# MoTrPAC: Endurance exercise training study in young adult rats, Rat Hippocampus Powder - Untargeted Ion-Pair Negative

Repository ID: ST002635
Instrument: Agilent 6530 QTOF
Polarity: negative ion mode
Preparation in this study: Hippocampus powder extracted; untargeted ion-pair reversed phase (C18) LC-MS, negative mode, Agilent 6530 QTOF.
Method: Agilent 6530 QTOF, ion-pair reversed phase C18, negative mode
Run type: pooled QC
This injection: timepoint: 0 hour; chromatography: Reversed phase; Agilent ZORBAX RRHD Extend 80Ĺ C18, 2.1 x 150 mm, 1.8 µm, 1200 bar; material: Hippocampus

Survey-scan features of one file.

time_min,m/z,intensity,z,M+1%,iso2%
8.58,813.073,4.0e3,1,33,-
8.58,888.633,3.1e3,2,76,-
8.58,1074.158,2.5e3,-,-,-
8.58,899.624,2.4e3,2,64,-
8.58,1081.642,2.2e3,2,75,-
8.58,1118.083,1.5e3,-,-,-
8.58,63.400,1.5e3,-,-,-
8.58,64.746,1.4e3,-,-,-
8.58,529.005,1.3e3,-,-,-
8.58,461.996,1.3e3,-,-,-
8.58,815.026,1.2e3,-,-,-
8.58,56.245,1.1e3,-,-,-
8.58,65.559,1.1e3,-,-,-
8.58,66.540,1.0e3,-,-,-
8.58,319.038,1.0e3,-,-,-
8.58,64.637,9.6e2,-,-,-
8.58,64.314,9.1e2,-,-,-
8.60,510.062,4.1e3,1,27,-
8.60,504.046,2.9e3,-,-,-
8.60,797.103,2.1e3,1,39,-
8.60,942.114,2.0e3,-,-,-
8.60,67.032,1.7e3,-,-,-
8.60,792.091,1.7e3,-,-,-
8.60,1092.132,1.3e3,2,130,-
8.60,66.868,1.2e3,-,-,-
8.60,67.197,9.6e2,-,-,-
8.60,1120.085,9.3e2,-,-,-
8.60,926.334,9.0e2,-,-,-
8.62,546.065,4.0e3,1,32,-
8.62,731.077,4.0e3,-,-,-
8.62,606.085,3.0e3,-,-,-
8.62,513.037,2.9e3,-,-,-
8.62,819.086,2.2e3,-,-,-
8.62,608.031,1.6e3,-,-,-
8.62,1103.119,1.5e3,-,-,-
8.62,795.063,1.3e3,-,-,-
8.62,753.060,1.2e3,-,-,-
8.62,884.287,1.0e3,-,-,-
8.62,820.999,9.0e2,-,-,-
8.63,532.044,3.0e3,1,29,-
8.63,1106.126,2.9e3,1,61,20
8.63,1163.106,2.6e3,1,45,-
8.63,1182.121,2.5e3,1,61,-
8.63,516.012,2.2e3,-,-,-
8.63,835.058,2.2e3,-,-,-
8.63,535.019,1.7e3,-,-,-
8.63,568.048,1.6e3,-,-,-
8.63,822.060,1.4e3,-,-,-
8.63,453.016,1.3e3,-,-,-
8.63,915.109,1.2e3,-,-,-
8.63,1198.096,1.2e3,-,-,-
8.63,1191.104,1.1e3,-,-,-
8.63,879.039,1.1e3,-,-,-
8.63,767.208,8.8e2,-,-,-
8.65,885.056,3.6e3,-,-,-
8.65,816.048,2.8e3,-,-,-
8.65,1185.093,2.4e3,1,67,-
8.65,1102.121,1.3e3,-,-,-
8.65,920.034,1.2e3,-,-,-
8.65,1122.092,1.1e3,-,-,-
8.65,937.093,1.1e3,-,-,-
8.65,901.024,9.0e2,-,-,-
8.67,600.989,1.3e3,-,-,-
8.67,537.993,8.8e2,-,-,-
8.68,1011.309,1.7e3,1,66,-
8.70,557.281,1.7e3,-,-,-
8.70,705.059,9.1e2,-,-,-
8.73,1062.019,3.8e3,1,20,-
8.73,1037.931,3.0e3,-,-,-
8.73,1064.992,2.3e3,-,-,-
8.73,966.000,2.1e3,-,-,-
8.73,996.012,1.2e3,-,-,-
8.73,685.965,9.3e2,-,-,-
8.73,619.995,8.8e2,-,-,-
8.75,506.156,1.8e3,1,40,-
8.77,306.077,1.0e3,-,-,-
8.78,517.286,2.7e3,1,22,-
8.82,61.989,3.9e3,-,-,-
8.95,130.945,1.1e3,-,-,-
8.97,675.108,1.7e3,-,-,-
8.98,1002.171,4.1e3,1,36,-
8.98,962.182,4.1e3,1,46,-
8.98,306.077,2.9e3,-,-,-
8.98,740.085,2.1e3,-,-,-
8.98,984.160,2.0e3,-,-,-
8.98,1024.152,1.2e3,-,-,-
8.98,802.311,1.2e3,-,-,-
8.98,756.056,8.7e2,-,-,-
9.00,671.080,2.5e3,-,-,-
9.00,844.359,2.5e3,-,-,-
9.00,713.070,1.7e3,-,-,-
9.00,753.084,1.5e3,-,-,-
9.00,1101.742,1.0e3,2,79,-
9.00,950.189,9.4e2,1,68,-
9.02,1090.751,1.2e3,2,117,-
9.03,275.089,1.6e3,-,-,-
9.03,974.204,1.2e3,-,-,-
9.05,652.170,1.4e3,-,-,-
9.05,928.213,1.3e3,2,77,-
9.05,917.220,1.1e3,2,61,-
9.06,261.073,3.0e3,-,-,-
9.06,59.015,1.3e3,-,-,-
9.06,845.365,1.2e3,-,-,-
9.08,667.065,2.1e3,1,38,61
9.08,561.313,1.8e3,1,28,-
9.08,731.102,1.5e3,-,-,-
9.08,661.128,1.4e3,-,-,-
9.08,1048.255,1.0e3,-,-,-
9.08,939.204,1.0e3,2,76,-
9.08,950.702,9.6e2,-,-,-
9.10,773.198,2.1e3,1,31,29
9.10,1007.237,9.5e2,1,75,58
9.11,247.057,1.8e3,-,-,-
9.11,975.205,1.0e3,-,-,-
9.11,1166.273,9.9e2,1,82,-
9.13,881.190,1.3e3,1,65,-
9.13,762.069,8.8e2,-,-,-
9.15,117.020,2.9e3,-,-,-
9.15,1098.255,1.3e3,-,-,-
9.16,485.102,4.1e3,1,16,-
9.16,1148.217,1.3e3,1,64,-
9.18,397.037,1.1e3,-,-,-
9.18,860.133,9.8e2,-,-,-
9.20,866.140,3.0e3,1,35,-
9.20,304.060,1.5e3,-,-,-
9.20,769.084,1.5e3,-,-,-
9.21,350.036,1.3e3,-,-,-
9.21,790.107,1.1e3,-,-,-
9.21,748.113,9.0e2,-,-,-
9.23,1076.155,4.0e3,-,-,-
9.23,1077.175,2.6e3,1,51,-
9.23,1054.171,2.6e3,-,-,-
9.23,629.136,1.8e3,-,-,-
9.23,981.119,1.2e3,-,-,-
9.23,1071.164,1.0e3,-,-,-
9.23,564.063,9.9e2,-,-,-
9.23,1100.158,9.5e2,-,-,-
9.23,78.960,9.2e2,-,-,-
9.23,501.032,8.7e2,-,-,-
9.25,61.989,3.6e3,-,-,-
9.25,676.064,3.4e3,-,-,-
9.25,887.098,3.4e3,-,-,-
9.25,421.064,3.1e3,-,-,-
9.25,645.333,2.8e3,1,40,-
9.25,1098.135,2.7e3,-,-,-
9.25,768.126,2.2e3,-,-,-
9.25,557.092,1.9e3,1,43,-
9.25,909.080,1.7e3,-,-,-
9.25,888.119,1.7e3,-,-,-
9.25,1142.099,1.5e3,-,-,-
9.25,1120.116,1.4e3,1,66,-
9.25,443.045,1.4e3,-,-,-
9.25,648.310,1.3e3,-,-,-
9.25,210.029,1.3e3,-,-,-
9.25,1001.143,1.2e3,-,-,-
9.26,236.023,3.3e3,-,-,-
9.26,1101.156,1.6e3,1,58,-
9.28,1035.211,3.5e3,1,42,-
9.28,868.138,3.1e3,1,34,-
9.28,931.135,1.9e3,-,-,-
9.28,322.045,1.8e3,-,-,-
9.28,717.124,1.6e3,-,-,-
9.28,890.122,1.3e3,1,62,-
9.28,1095.150,1.3e3,-,-,-
9.28,862.131,1.2e3,-,-,-
9.28,1073.171,9.1e2,-,-,-
9.30,859.070,3.5e3,-,-,-
9.30,1048.122,3.3e3,-,-,-
9.30,1026.139,1.6e3,-,-,-
9.30,1031.084,1.5e3,-,-,-
9.30,720.098,1.4e3,-,-,-
9.30,960.206,1.1e3,-,-,-
9.30,1071.105,9.4e2,-,-,-
9.30,982.186,8.8e2,-,-,-
9.31,605.340,4.2e3,-,-,-
9.31,820.045,3.6e3,-,-,-
9.31,669.032,2.2e3,-,-,-
9.31,711.031,2.2e3,-,-,-
9.33,672.006,3.0e3,-,-,-
9.33,663.016,1.2e3,-,-,-
9.33,1191.035,1.2e3,-,-,-
9.35,839.091,2.0e3,1,36,-
9.35,133.015,2.0e3,-,-,-
9.35,1197.046,1.5e3,1,54,-
9.35,912.111,1.1e3,-,-,-
9.35,1169.054,1.0e3,-,-,-
9.36,1177.199,1.6e3,1,63,-
9.38,981.085,3.5e3,-,-,-
9.38,841.060,1.6e3,-,-,-
9.38,664.973,1.4e3,-,-,-
9.38,1003.073,1.3e3,-,-,-
9.38,997.076,1.1e3,-,-,-
9.40,819.072,2.6e3,1,44,-
9.40,643.117,2.3e3,-,-,-
9.40,778.048,2.3e3,-,-,-
9.40,823.081,1.5e3,-,-,-
9.40,800.033,8.7e2,-,-,-
9.41,535.038,3.2e3,1,23,-
9.41,1016.099,2.0e3,-,-,-
9.41,346.056,1.8e3,1,28,-
9.41,975.116,1.2e3,-,-,-
9.41,934.093,1.1e3,-,-,-
9.41,786.066,9.3e2,-,-,-
9.43,662.102,1.2e3,1,48,-
9.43,259.021,1.1e3,-,-,-
9.43,726.033,1.1e3,-,-,-
9.45,742.115,2.5e3,1,25,-
9.45,994.117,2.5e3,1,39,19
9.45,563.087,2.1e3,-,-,-
9.45,953.132,1.5e3,1,81,-
9.45,732.066,1.1e3,-,-,-
9.45,982.092,9.5e2,-,-,-
9.45,582.052,9.5e2,-,-,-
9.45,755.108,8.9e2,-,-,-
9.45,890.137,8.9e2,-,-,-
9.46,521.105,2.6e3,1,24,-
9.46,1038.085,1.7e3,-,-,-
9.46,931.161,1.5e3,1,67,-
9.46,546.104,1.1e3,-,-,-
9.48,302.100,3.4e3,-,-,-
9.48,546.109,1.0e3,-,-,-
9.50,580.057,2.1e3,-,-,-
9.50,499.130,1.8e3,1,28,-
9.50,602.040,1.1e3,-,-,-
9.50,1195.142,1.0e3,-,-,-
9.50,718.140,8.9e2,-,-,-
9.51,1023.116,1.8e3,-,-,-
9.51,759.113,1.4e3,-,-,-
9.51,543.086,1.4e3,1,43,-
9.51,696.158,1.1e3,-,-,-
9.51,505.062,9.7e2,-,-,-
9.53,807.087,4.0e3,1,26,-
9.53,686.122,3.1e3,1,41,-
9.53,1004.114,3.1e3,1,42,-
9.53,1000.109,2.7e3,1,41,-
9.53,387.044,1.7e3,-,-,-
9.53,612.064,1.6e3,-,-,-
9.53,937.147,1.4e3,-,-,-
9.53,1026.098,1.2e3,-,-,-
9.53,710.040,1.2e3,-,-,-
9.53,409.020,1.1e3,-,-,-
9.53,550.027,1.1e3,-,-,-
9.53,708.106,1.0e3,-,-,-
9.53,959.125,1.0e3,1,68,-
9.53,929.054,9.3e2,-,-,-
9.55,1028.106,3.8e3,1,32,-
9.55,130.051,1.3e3,-,-,-
9.55,907.070,1.2e3,-,-,-
9.55,998.104,1.2e3,1,34,-
9.55,1044.093,1.2e3,1,54,-
9.55,1177.157,1.1e3,1,60,-
9.55,1126.087,1.1e3,-,-,-
9.55,976.118,8.9e2,-,-,-
9.56,415.035,3.1e3,-,-,-
9.56,649.364,2.2e3,1,38,-
9.56,653.079,2.1e3,-,-,-
9.56,740.117,1.1e3,-,-,-
9.58,456.048,2.1e3,-,-,-
9.60,675.059,1.5e3,-,-,-
9.61,777.078,4.2e3,1,22,-
9.61,1147.147,1.8e3,-,-,-
9.61,974.105,1.7e3,-,-,-
9.61,497.103,1.5e3,1,45,-
9.61,1191.108,1.4e3,-,-,-
9.61,799.059,1.3e3,-,-,-
9.61,996.090,1.2e3,-,-,-
9.63,1183.081,3.0e3,1,40,-
9.63,736.361,2.8e3,1,46,-
9.63,1169.122,1.6e3,-,-,-
9.63,1177.070,1.3e3,-,-,-
9.63,961.082,1.2e3,-,-,-
9.63,985.004,1.1e3,-,-,-
9.63,1170.213,1.1e3,-,-,-
9.63,1155.086,9.7e2,1,99,-
9.63,1192.198,8.7e2,-,-,-
9.63,906.122,8.7e2,-,-,-
9.65,525.020,4.2e3,-,-,-
9.65,834.087,4.2e3,1,21,-
9.65,810.049,3.1e3,1,47,19
9.65,856.071,2.8e3,-,-,-
9.65,382.100,2.8e3,1,31,-
9.65,1084.089,2.5e3,1,26,-
9.65,665.023,2.2e3,-,-,-
9.65,832.034,1.7e3,1,49,-
9.65,878.053,1.4e3,-,-,-
9.65,917.127,1.3e3,-,-,-
9.65,1106.076,1.2e3,-,-,-
9.65,662.049,1.1e3,-,-,-
9.65,963.152,1.1e3,-,-,-
9.65,927.107,9.5e2,1,91,-
9.66,207.015,4.2e3,-,-,-
9.66,135.030,2.2e3,-,-,-
9.66,682.128,1.6e3,1,36,-
9.66,939.107,1.1e3,-,-,-
9.66,547.000,1.0e3,-,-,-
9.68,687.051,3.2e3,-,-,-
9.68,1108.089,1.7e3,1,41,-
9.68,1130.073,1.5e3,1,44,-
9.68,694.002,1.2e3,-,-,-
9.68,1067.035,1.2e3,-,-,-
9.68,1069.075,9.8e2,-,-,-
9.68,740.025,8.9e2,-,-,-
9.70,962.069,2.9e3,1,42,-
9.70,138.971,1.8e3,-,-,-
9.70,718.039,1.8e3,1,30,-
9.70,672.021,1.6e3,-,-,-
9.70,929.007,1.4e3,-,-,-
9.70,526.996,1.2e3,-,-,-
9.70,424.976,1.2e3,-,-,-
9.71,868.004,3.0e3,-,-,-
9.71,678.097,2.1e3,-,-,-
9.71,463.999,1.7e3,-,-,-
9.71,1006.031,1.3e3,1,80,-
9.71,828.979,9.4e2,-,-,-
9.73,693.392,3.6e3,1,40,-
9.73,504.078,2.5e3,1,21,-
9.73,146.966,2.1e3,-,-,-
9.73,696.369,1.9e3,1,27,-
9.73,806.996,1.7e3,-,-,-
9.73,716.109,1.5e3,-,-,-
9.73,1137.150,1.0e3,-,-,-
9.73,930.478,9.6e2,1,63,-
9.73,160.044,9.2e2,-,-,-
9.75,195.992,1.4e3,-,-,-
9.75,137.038,1.0e3,-,-,-
9.76,1185.090,2.1e3,1,37,19
9.76,59.015,2.0e3,-,-,-
9.76,695.131,1.7e3,-,-,-
9.76,678.016,1.4e3,-,-,-
9.78,539.985,2.1e3,-,-,-
9.78,1146.064,1.2e3,1,57,-
9.78,369.275,9.6e2,-,-,-
9.80,605.108,4.2e3,1,26,-
9.80,938.001,4.0e3,-,-,-
9.80,1057.953,2.4e3,-,-,-
9.80,1079.933,1.7e3,-,-,-
9.80,1177.899,1.2e3,-,-,-
9.80,940.002,1.2e3,-,-,-
9.80,196.924,9.2e2,-,-,-
9.80,814.074,9.0e2,-,-,-
9.81,507.140,3.1e3,-,-,-
9.81,777.412,3.0e3,1,51,-
9.81,709.110,1.5e3,-,-,-
9.81,984.995,1.0e3,-,-,-
9.83,904.016,2.7e3,-,-,-
9.83,696.143,2.0e3,1,44,-
9.83,780.386,1.9e3,1,44,-
9.83,1107.141,1.8e3,1,41,-
9.83,1180.028,1.5e3,-,-,-
9.83,1068.118,1.3e3,-,-,-
9.83,800.039,9.5e2,-,-,-
9.83,556.906,8.8e2,-,-,-
9.85,1104.048,1.8e3,-,-,-
9.85,1102.079,1.7e3,-,-,-
9.85,458.939,1.2e3,-,-,-
9.85,768.103,8.7e2,-,-,-
9.86,798.933,4.2e3,-,-,-
9.86,1048.074,2.4e3,1,28,-
9.86,1169.093,1.9e3,1,36,-
9.86,782.016,1.8e3,-,-,-
9.86,1160.913,1.8e3,-,-,-
9.86,820.918,1.7e3,-,-,-
9.86,641.204,1.2e3,-,-,-
9.86,1147.048,1.1e3,1,59,-
9.88,885.968,4.0e3,1,23,22
9.88,1113.128,3.9e3,1,43,19
9.88,436.956,2.7e3,-,-,-
9.88,722.950,2.2e3,-,-,-
9.88,907.953,1.8e3,1,41,-
9.88,545.972,1.5e3,-,-,-
9.88,974.502,1.3e3,-,-,-
9.88,1010.135,9.7e2,-,-,-
9.88,1135.107,9.3e2,-,-,-
9.90,720.010,2.8e3,-,-,-
9.90,1143.967,2.6e3,1,27,-
9.90,1134.017,2.4e3,-,-,-
9.90,737.418,2.2e3,1,35,-
9.90,1046.983,1.9e3,-,-,-
9.90,740.393,1.5e3,1,61,-
9.90,1056.933,1.4e3,-,-,-
9.90,973.002,1.2e3,-,-,-
9.90,706.987,1.2e3,-,-,-
9.90,951.017,9.7e2,-,-,-
9.90,449.008,9.2e2,-,-,-
9.91,685.006,3.3e3,-,-,-
9.91,912.078,2.4e3,1,38,-
9.91,1112.032,1.7e3,-,-,-
9.91,345.010,1.7e3,-,-,-
9.91,803.973,1.6e3,-,-,-
9.91,1021.092,1.2e3,-,-,-
9.93,868.070,1.9e3,-,-,-
9.93,1070.972,1.8e3,-,-,-
9.93,681.073,1.7e3,-,-,-
9.93,730.978,1.6e3,-,-,-
9.93,807.047,1.6e3,-,-,-
9.93,826.039,1.2e3,-,-,-
9.93,1034.122,8.9e2,-,-,-
9.93,542.069,8.8e2,-,-,-
9.93,1155.997,8.7e2,-,-,-
9.95,530.007,1.8e3,-,-,-
